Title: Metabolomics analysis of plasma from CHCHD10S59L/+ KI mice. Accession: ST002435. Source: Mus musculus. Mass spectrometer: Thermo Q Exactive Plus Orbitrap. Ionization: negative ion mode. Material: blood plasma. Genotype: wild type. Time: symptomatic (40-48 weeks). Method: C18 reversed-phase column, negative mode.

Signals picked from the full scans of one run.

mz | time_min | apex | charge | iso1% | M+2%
487.176 | 9.45 | 2.4e5 | 1 | 33 | -
210.150 | 9.46 | 1.1e6 | 1 | 14 | -
343.141 | 9.46 | 4.1e5 | 1 | 18 | -
156.102 | 9.47 | 4.8e5 | - | - | -
365.086 | 9.48 | 9.9e5 | 1 | 18 | 4
273.089 | 9.48 | 3.4e5 | 1 | 17 | -
244.127 | 9.48 | 1.7e5 | - | - | -
231.088 | 9.48 | 4.2e5 | 1 | 14 | -
433.073 | 9.48 | 2.1e5 | - | - | -
205.012 | 9.49 | 1.8e5 | - | - | -
200.092 | 9.50 | 6.3e5 | 1 | 10 | -
221.082 | 9.50 | 4.3e5 | - | - | -
93.033 | 9.50 | 2.1e5 | - | - | -
329.123 | 9.51 | 3.8e5 | 1 | 12 | -
373.235 | 9.51 | 3.3e5 | 1 | 23 | -
211.097 | 9.51 | 3.0e5 | - | - | -
230.082 | 9.51 | 2.0e5 | - | - | -
100.932 | 9.52 | 1.9e5 | - | - | -
258.172 | 9.52 | 1.7e5 | - | - | -
299.162 | 9.53 | 7.0e5 | - | - | -
323.198 | 9.53 | 5.4e5 | 1 | 18 | -
207.043 | 9.53 | 1.7e5 | - | - | -
213.964 | 9.54 | 8.1e5 | - | - | -
152.034 | 9.55 | 2.1e5 | - | - | -
180.972 | 9.55 | 6.4e5 | - | - | -
321.219 | 9.56 | 1.8e5 | - | - | -
257.101 | 9.56 | 4.6e5 | 1 | 15 | -
453.223 | 9.56 | 4.2e5 | 1 | 26 | -
168.102 | 9.56 | 2.7e5 | - | - | -
571.234 | 9.57 | 1.1e6 | 1 | 36 | -
92.025 | 9.57 | 1.8e5 | - | - | -
339.229 | 9.57 | 2.7e5 | - | - | -
311.112 | 9.57 | 2.4e5 | - | - | -
145.050 | 9.58 | 9.2e5 | - | - | -
159.102 | 9.58 | 4.4e5 | 1 | 9 | -
360.955 | 9.58 | 3.8e5 | 1 | 13 | -
361.151 | 9.58 | 2.6e5 | - | - | -
288.956 | 9.58 | 2.1e5 | - | - | -
245.103 | 9.58 | 1.7e5 | - | - | -
366.972 | 9.59 | 5.0e5 | 1 | 15 | -
118.926 | 9.59 | 3.4e5 | - | - | -
225.113 | 9.59 | 2.5e5 | - | - | -
92.025 | 9.59 | 2.2e5 | - | - | -
484.984 | 9.59 | 2.0e5 | 1 | 27 | -
190.087 | 9.59 | 2.0e5 | - | - | -
434.960 | 9.59 | 1.8e5 | - | - | -
166.924 | 9.59 | 1.7e5 | - | - | -
110.975 | 9.59 | 2.7e5 | - | - | -
234.077 | 9.60 | 4.3e5 | - | - | -
254.067 | 9.60 | 3.0e5 | - | - | -
428.943 | 9.60 | 2.3e5 | - | - | -
268.156 | 9.60 | 4.8e5 | 1 | 18 | -
304.915 | 9.60 | 2.4e5 | - | - | -
248.961 | 9.61 | 7.5e5 | - | - | -
102.956 | 9.61 | 5.4e5 | - | - | -
310.932 | 9.61 | 5.1e5 | 1 | 8 | -
119.034 | 9.61 | 4.9e5 | - | - | -
355.224 | 9.61 | 2.3e5 | 1 | 22 | -
244.029 | 9.61 | 2.7e5 | - | - | -
382.235 | 9.61 | 2.3e5 | 1 | 26 | -
259.119 | 9.62 | 1.7e5 | - | - | -
143.107 | 9.62 | 6.8e5 | - | - | -
103.919 | 9.62 | 4.7e5 | - | - | -
245.140 | 9.62 | 3.3e5 | 1 | 16 | -
255.085 | 9.62 | 3.2e5 | - | - | -
207.066 | 9.62 | 2.6e5 | - | - | -
173.926 | 9.62 | 2.2e5 | - | - | -
464.244 | 9.62 | 1.7e5 | - | - | -
373.235 | 9.63 | 1.1e6 | 1 | 18 | -
378.919 | 9.63 | 2.9e5 | - | - | -
316.948 | 9.64 | 3.9e5 | - | - | -
146.960 | 9.64 | 5.0e5 | - | - | -
118.926 | 9.64 | 2.9e5 | - | - | -
324.047 | 9.65 | 1.7e5 | - | - | -
164.927 | 9.66 | 4.4e5 | - | - | -
486.212 | 9.66 | 3.9e5 | 1 | 25 | -
213.032 | 9.67 | 2.1e5 | - | - | -
258.172 | 9.67 | 1.7e5 | - | - | -
557.218 | 9.68 | 3.3e5 | - | - | -
325.214 | 9.68 | 2.8e5 | - | - | -
311.162 | 9.68 | 2.8e5 | - | - | -
313.177 | 9.68 | 2.5e5 | - | - | -
439.207 | 9.68 | 2.1e5 | - | - | -
153.091 | 9.68 | 1.9e5 | - | - | -
118.926 | 9.68 | 3.7e5 | - | - | -
329.161 | 9.68 | 3.0e5 | - | - | -
253.106 | 9.68 | 2.9e5 | - | - | -
213.113 | 9.69 | 3.7e5 | - | - | -
128.949 | 9.69 | 2.8e5 | - | - | -
255.073 | 9.69 | 2.7e5 | - | - | -
513.319 | 9.69 | 2.3e5 | - | - | -
97.065 | 9.69 | 2.2e5 | - | - | -
436.135 | 9.69 | 2.2e5 | - | - | -
190.104 | 9.69 | 2.1e5 | - | - | -
428.114 | 9.69 | 8.7e5 | 1 | 29 | -
114.933 | 9.69 | 6.7e5 | - | - | -
287.023 | 9.69 | 4.9e5 | - | - | -
272.054 | 9.69 | 3.7e5 | - | - | -
348.998 | 9.69 | 3.6e5 | - | - | -
289.023 | 9.69 | 3.5e5 | - | - | -
245.056 | 9.69 | 3.5e5 | - | - | -
388.209 | 9.69 | 3.1e5 | - | - | -
324.055 | 9.69 | 2.8e5 | - | - | -
123.080 | 9.69 | 2.8e5 | - | - | -
400.008 | 9.69 | 2.3e5 | - | - | -
229.127 | 9.69 | 1.7e5 | - | - | -
373.225 | 9.69 | 1.7e5 | - | - | -
169.086 | 9.70 | 5.1e5 | - | - | -
454.239 | 9.70 | 2.8e5 | - | - | -
339.038 | 9.70 | 1.1e6 | - | - | -
651.236 | 9.70 | 2.3e5 | - | - | -
197.082 | 9.70 | 1.7e5 | - | - | -
225.053 | 9.71 | 1.1e6 | 1 | 9 | -
332.021 | 9.71 | 9.7e5 | 1 | 15 | -
267.039 | 9.71 | 4.8e5 | - | - | -
189.104 | 9.71 | 4.1e5 | - | - | -
304.026 | 9.71 | 2.8e5 | - | - | -
343.188 | 9.71 | 2.7e5 | - | - | -
261.021 | 9.71 | 2.5e5 | - | - | -
175.097 | 9.71 | 2.1e5 | - | - | -
645.219 | 9.71 | 2.0e5 | - | - | -
269.036 | 9.71 | 2.0e5 | - | - | -
660.184 | 9.71 | 1.9e5 | - | - | -
496.102 | 9.71 | 1.8e5 | - | - | -
431.123 | 9.71 | 1.7e5 | - | - | -
309.005 | 9.71 | 8.8e5 | - | - | -
118.926 | 9.71 | 3.6e5 | - | - | -
442.152 | 9.71 | 3.0e5 | 1 | 32 | -
126.904 | 9.71 | 2.3e5 | - | - | -
509.136 | 9.71 | 2.3e5 | - | - | -
457.123 | 9.71 | 1.8e5 | - | - | -
357.011 | 9.71 | 1.8e5 | - | - | -
318.041 | 9.71 | 5.4e5 | - | - | -
111.019 | 9.71 | 2.2e5 | - | - | -
451.105 | 9.71 | 2.0e5 | - | - | -
475.013 | 9.71 | 2.0e5 | - | - | -
187.163 | 9.72 | 3.0e5 | - | - | -
513.228 | 9.72 | 2.7e5 | - | - | -
61.987 | 9.72 | 2.9e5 | - | - | -
503.119 | 9.72 | 2.5e5 | - | - | -
345.055 | 9.73 | 1.0e6 | - | - | -
407.025 | 9.73 | 3.4e5 | - | - | -
293.042 | 9.73 | 2.6e5 | - | - | -
201.113 | 9.73 | 1.9e5 | - | - | -
413.042 | 9.73 | 3.0e5 | - | - | -
361.151 | 9.73 | 2.6e5 | - | - | -
212.002 | 9.73 | 2.5e5 | - | - | -
318.204 | 9.75 | 7.6e5 | 1 | 15 | -
107.049 | 9.75 | 4.8e5 | - | - | -
257.103 | 9.75 | 1.7e5 | - | - | -
258.135 | 9.76 | 9.4e5 | 1 | 15 | -
269.140 | 9.76 | 1.9e5 | - | - | -
299.162 | 9.76 | 3.1e5 | - | - | -
254.995 | 9.77 | 7.1e5 | 1 | 8 | -
484.233 | 9.77 | 1.9e5 | - | - | -
353.209 | 9.78 | 6.2e5 | 1 | 19 | -
189.002 | 9.79 | 7.9e5 | - | - | -
270.901 | 9.79 | 4.3e5 | - | - | -
272.898 | 9.80 | 4.2e5 | - | - | -
255.124 | 9.80 | 9.2e5 | 1 | 16 | -
301.061 | 9.80 | 2.3e5 | - | - | -
172.105 | 9.80 | 1.1e6 | 1 | 6 | -
162.055 | 9.80 | 2.6e5 | - | - | -
277.106 | 9.80 | 2.0e5 | - | - | -
226.145 | 9.80 | 1.9e5 | - | - | -
259.119 | 9.81 | 6.8e5 | 1 | 14 | -
154.022 | 9.81 | 4.6e5 | - | - | -
189.113 | 9.81 | 2.3e5 | - | - | -
253.145 | 9.81 | 1.8e5 | - | - | -
203.129 | 9.81 | 5.6e5 | - | - | -
271.117 | 9.81 | 4.8e5 | - | - | -
213.074 | 9.81 | 2.2e5 | - | - | -
239.090 | 9.82 | 1.1e6 | 1 | 13 | -
307.078 | 9.82 | 3.0e5 | - | - | -
339.104 | 9.82 | 1.8e5 | - | - | -
295.167 | 9.83 | 6.8e5 | 1 | 16 | -
525.228 | 9.83 | 5.6e5 | 1 | 31 | -
193.087 | 9.83 | 2.7e5 | - | - | -
373.190 | 9.83 | 9.4e5 | 1 | 18 | 30
102.956 | 9.83 | 5.5e5 | - | - | -
118.926 | 9.83 | 3.3e5 | - | - | -
109.028 | 9.83 | 3.1e5 | - | - | -
400.209 | 9.83 | 2.9e5 | - | - | -
451.208 | 9.83 | 2.7e5 | 1 | 28 | -
107.049 | 9.83 | 2.6e5 | - | - | -
165.978 | 9.84 | 2.7e5 | - | - | -
280.117 | 9.84 | 1.9e5 | - | - | -
265.106 | 9.85 | 7.1e5 | - | - | -
460.213 | 9.85 | 3.9e5 | 1 | 26 | -
152.034 | 9.85 | 2.9e5 | - | - | -
336.143 | 9.85 | 2.6e5 | - | - | -
252.070 | 9.86 | 9.1e5 | 1 | 17 | 6
194.045 | 9.86 | 2.1e5 | - | - | -
320.058 | 9.86 | 1.9e5 | - | - | -
433.115 | 9.86 | 1.9e5 | 1 | 27 | -
167.107 | 9.86 | 1.7e5 | - | - | -
211.097 | 9.86 | 7.9e5 | 1 | 15 | -
123.026 | 9.86 | 3.1e5 | - | - | -
331.180 | 9.86 | 2.4e5 | - | - | -
359.126 | 9.87 | 5.0e5 | 1 | 22 | -
426.204 | 9.88 | 3.7e5 | 1 | 21 | -
248.986 | 9.88 | 2.1e5 | - | - | -
372.193 | 9.88 | 3.1e5 | - | - | -
253.051 | 9.89 | 4.3e5 | 1 | 22 | -
173.118 | 9.89 | 6.1e5 | 1 | 13 | -
227.129 | 9.90 | 3.7e5 | 1 | 15 | -
319.203 | 9.90 | 3.4e5 | 1 | 21 | -
473.197 | 9.90 | 2.2e5 | 1 | 38 | -
377.222 | 9.90 | 2.0e5 | - | - | -
460.319 | 9.90 | 1.8e5 | 1 | 30 | -
178.050 | 9.91 | 4.7e5 | - | - | -
196.134 | 9.91 | 2.2e5 | - | - | -
134.060 | 9.91 | 5.8e5 | - | - | -
308.112 | 9.92 | 1.1e6 | 1 | 15 | -
200.129 | 9.92 | 1.7e5 | - | - | -
297.135 | 9.93 | 3.9e5 | 1 | 17 | -
376.099 | 9.93 | 2.5e5 | 1 | 18 | -
215.092 | 9.93 | 2.5e5 | - | - | -
375.206 | 9.94 | 2.0e5 | - | - | -
296.148 | 9.95 | 2.5e5 | - | - | -
399.251 | 9.95 | 2.5e5 | - | - | -
339.229 | 9.95 | 1.7e5 | - | - | -
299.198 | 9.95 | 6.5e5 | 1 | 22 | -
443.288 | 9.95 | 3.4e5 | 1 | 30 | -
471.181 | 9.95 | 2.1e5 | - | - | -
245.103 | 9.96 | 4.1e5 | 1 | 14 | -
255.114 | 9.96 | 2.6e5 | 1 | 25 | -
155.071 | 9.96 | 2.4e5 | - | - | -
341.209 | 9.96 | 6.3e5 | 1 | 18 | -
357.240 | 9.97 | 7.3e5 | - | - | -
253.070 | 9.97 | 5.2e5 | 1 | 14 | -
153.055 | 9.97 | 3.0e5 | - | - | -
494.217 | 9.97 | 2.5e5 | 1 | 28 | -
280.117 | 9.97 | 2.7e5 | - | - | -
257.140 | 9.98 | 4.0e5 | 1 | 17 | -
375.167 | 9.98 | 7.8e5 | 1 | 20 | -
118.926 | 9.99 | 3.3e5 | - | - | -
343.224 | 9.99 | 2.3e5 | - | - | -
340.138 | 9.99 | 1.9e5 | - | - | -
118.926 | 10.00 | 3.2e5 | - | - | -
258.171 | 10.00 | 1.7e5 | - | - | -
103.919 | 10.01 | 4.0e5 | - | - | -
223.109 | 10.01 | 1.8e5 | - | - | -
333.183 | 10.01 | 4.3e5 | 1 | 19 | -
355.225 | 10.02 | 1.9e5 | - | - | -
225.113 | 10.03 | 8.6e5 | 1 | 16 | -
360.240 | 10.03 | 3.3e5 | 1 | 25 | -
118.926 | 10.04 | 3.2e5 | - | - | -
387.251 | 10.04 | 1.9e5 | - | - | -
231.124 | 10.04 | 3.7e5 | - | - | -
247.155 | 10.04 | 1.7e5 | - | - | -
419.277 | 10.05 | 2.0e5 | 1 | 24 | -
344.103 | 10.06 | 2.6e5 | - | - | -
350.120 | 10.06 | 6.1e5 | 1 | 18 | -
134.060 | 10.06 | 5.5e5 | - | - | -
335.024 | 10.06 | 5.4e5 | 1 | 16 | -
199.097 | 10.06 | 3.3e5 | - | - | -
118.926 | 10.06 | 3.0e5 | - | - | -
236.127 | 10.06 | 2.8e5 | - | - | -
314.071 | 10.06 | 2.3e5 | - | - | -
475.183 | 10.06 | 2.2e5 | 1 | 26 | -
197.118 | 10.06 | 2.0e5 | - | - | -
272.104 | 10.06 | 1.9e5 | - | - | -
418.108 | 10.06 | 1.8e5 | - | - | -
178.050 | 10.06 | 5.8e5 | - | - | -
417.261 | 10.06 | 3.5e5 | - | - | -
475.315 | 10.07 | 1.9e5 | - | - | -
193.035 | 10.08 | 9.5e5 | - | - | -
169.086 | 10.08 | 2.3e5 | - | - | -
275.151 | 10.09 | 4.6e5 | 1 | 16 | -
227.090 | 10.09 | 9.2e5 | 1 | 12 | -
245.103 | 10.10 | 5.0e5 | - | - | -
200.092 | 10.10 | 1.7e5 | - | - | -
285.135 | 10.11 | 7.3e5 | 1 | 15 | -
118.926 | 10.11 | 3.3e5 | - | - | -
309.219 | 10.12 | 2.1e5 | 1 | 16 | -
307.117 | 10.12 | 1.8e5 | - | - | -
372.214 | 10.12 | 1.8e5 | - | - | -
345.196 | 10.12 | 8.3e5 | 1 | 16 | 28
441.171 | 10.12 | 8.1e5 | 1 | 29 | -
321.149 | 10.12 | 1.8e5 | - | - | -
257.140 | 10.12 | 5.8e5 | 1 | 16 | -
113.023 | 10.13 | 2.8e5 | - | - | -
259.119 | 10.14 | 3.9e5 | 1 | 14 | -
405.204 | 10.14 | 2.4e5 | 1 | 21 | -
270.172 | 10.14 | 3.8e5 | 1 | 17 | -
623.419 | 10.14 | 2.0e5 | - | - | -
462.229 | 10.15 | 2.3e5 | - | - | -
282.172 | 10.16 | 1.8e5 | - | - | -
428.227 | 10.17 | 2.2e5 | 1 | 22 | -
185.081 | 10.18 | 1.9e5 | - | - | -
118.926 | 10.19 | 3.1e5 | - | - | -
311.151 | 10.19 | 1.8e5 | - | - | -
241.108 | 10.19 | 5.2e5 | - | - | -
446.907 | 10.19 | 2.0e5 | - | - | -
452.924 | 10.20 | 1.7e5 | - | - | -
397.235 | 10.20 | 1.9e5 | - | - | -
325.214 | 10.21 | 6.3e5 | 1 | 19 | -
221.058 | 10.21 | 2.2e5 | - | - | -
90.932 | 10.21 | 2.2e5 | - | - | -
589.434 | 10.21 | 1.9e5 | 1 | 56 | -
192.928 | 10.22 | 2.9e5 | - | - | -
113.925 | 10.23 | 1.1e6 | - | - | -
245.140 | 10.23 | 6.3e5 | 1 | 16 | -
211.097 | 10.23 | 2.4e5 | - | - | -
310.932 | 10.23 | 7.5e5 | 1 | 7 | -
291.122 | 10.23 | 5.4e5 | - | - | -
259.155 | 10.23 | 2.5e5 | - | - | -
316.213 | 10.23 | 1.8e5 | - | - | -
239.090 | 10.24 | 3.4e5 | 1 | 14 | -
444.218 | 10.24 | 2.2e5 | 1 | 24 | -
414.097 | 10.24 | 4.3e5 | 1 | 22 | 31
118.926 | 10.25 | 3.5e5 | - | - | -
288.161 | 10.25 | 2.5e5 | 1 | 23 | -
166.924 | 10.25 | 1.8e5 | - | - | -
285.135 | 10.25 | 6.3e5 | 1 | 17 | -
309.219 | 10.28 | 1.0e6 | 1 | 17 | -
295.117 | 10.28 | 3.9e5 | - | - | -
313.178 | 10.28 | 3.7e5 | 1 | 23 | -
131.943 | 10.29 | 6.6e5 | - | - | -
118.926 | 10.29 | 3.9e5 | - | - | -
450.248 | 10.29 | 2.8e5 | 1 | 30 | -
475.279 | 10.29 | 2.7e5 | 1 | 25 | -
310.098 | 10.29 | 2.4e5 | - | - | -
424.091 | 10.29 | 2.2e5 | - | - | -
281.054 | 10.29 | 1.8e5 | - | - | -
347.162 | 10.29 | 1.7e5 | - | - | -
183.102 | 10.29 | 6.8e5 | 1 | 17 | -
285.066 | 10.29 | 6.7e5 | 1 | 13 | -
117.918 | 10.29 | 6.2e5 | - | - | -
359.071 | 10.29 | 5.7e5 | - | - | -
423.212 | 10.29 | 4.9e5 | - | - | -
326.071 | 10.29 | 4.6e5 | 1 | 17 | 20
353.054 | 10.29 | 4.1e5 | 1 | 16 | -
356.103 | 10.29 | 3.8e5 | 1 | 19 | -
313.120 | 10.29 | 3.8e5 | 1 | 28 | -
430.108 | 10.29 | 3.6e5 | 1 | 22 | -
472.230 | 10.29 | 2.5e5 | 1 | 29 | -
421.041 | 10.29 | 2.1e5 | - | - | -
323.021 | 10.29 | 1.9e5 | - | - | -
447.199 | 10.29 | 1.9e5 | - | - | -
425.217 | 10.29 | 1.7e5 | 1 | 33 | -
139.112 | 10.30 | 5.2e5 | - | - | -
248.127 | 10.30 | 4.4e5 | - | - | -
284.104 | 10.30 | 4.0e5 | - | - | -
372.214 | 10.30 | 3.8e5 | 1 | 27 | -
427.058 | 10.30 | 1.8e5 | - | - | -
132.942 | 10.30 | 1.8e5 | - | - | -
258.171 | 10.31 | 1.7e5 | - | - | -
114.933 | 10.31 | 6.3e5 | - | - | -
413.266 | 10.32 | 3.8e5 | - | - | -
298.979 | 10.32 | 1.9e5 | - | - | -
321.182 | 10.32 | 2.1e5 | - | - | -
419.186 | 10.32 | 1.9e5 | - | - | -
329.161 | 10.32 | 1.9e5 | - | - | -
439.243 | 10.33 | 2.9e5 | 1 | 19 | -
241.106 | 10.34 | 3.4e5 | - | - | -
117.918 | 10.34 | 6.6e5 | - | - | -
291.122 | 10.35 | 5.9e5 | 1 | 22 | -
471.209 | 10.36 | 2.5e5 | - | - | -
285.162 | 10.36 | 2.2e5 | - | - | -
535.351 | 10.36 | 1.9e5 | - | - | -
425.266 | 10.36 | 3.0e5 | - | - | -
257.140 | 10.37 | 4.9e5 | - | - | -
440.277 | 10.37 | 3.9e5 | - | - | -
253.145 | 10.37 | 3.5e5 | - | - | -
475.244 | 10.37 | 2.7e5 | - | - | -
457.194 | 10.37 | 1.7e5 | - | - | -
603.197 | 10.37 | 1.0e6 | 1 | 28 | -
153.029 | 10.37 | 7.8e5 | - | - | -
533.195 | 10.37 | 5.4e5 | - | - | -
389.182 | 10.37 | 3.9e5 | - | - | -
363.105 | 10.37 | 3.8e5 | - | - | -
157.086 | 10.37 | 3.4e5 | - | - | -
451.069 | 10.37 | 2.7e5 | - | - | -
166.086 | 10.37 | 2.6e5 | - | - | -
379.059 | 10.37 | 2.4e5 | - | - | -
487.046 | 10.37 | 2.3e5 | - | - | -
211.918 | 10.37 | 2.3e5 | - | - | -
309.086 | 10.38 | 1.0e6 | - | - | -
557.200 | 10.38 | 9.1e5 | 1 | 23 | -
419.059 | 10.38 | 8.3e5 | - | - | -
677.201 | 10.38 | 8.3e5 | 1 | 37 | -
553.182 | 10.38 | 6.2e5 | - | - | -
733.309 | 10.38 | 4.9e5 | - | - | -
544.235 | 10.38 | 4.5e5 | - | - | -
271.155 | 10.38 | 3.9e5 | - | - | -
85.002 | 10.38 | 3.1e5 | - | - | -
383.082 | 10.38 | 2.6e5 | - | - | -
739.171 | 10.38 | 2.3e5 | - | - | -
225.564 | 10.38 | 2.3e5 | - | - | -
421.056 | 10.38 | 2.0e5 | - | - | -
225.392 | 10.38 | 1.7e5 | - | - | -
627.172 | 10.38 | 7.1e5 | 1 | 36 | -
146.960 | 10.38 | 6.0e5 | - | - | -
789.340 | 10.38 | 5.7e5 | - | - | -
371.055 | 10.38 | 5.2e5 | - | - | -
139.013 | 10.38 | 3.7e5 | - | - | -
146.938 | 10.38 | 3.5e5 | - | - | -
851.311 | 10.38 | 3.0e5 | - | - | -
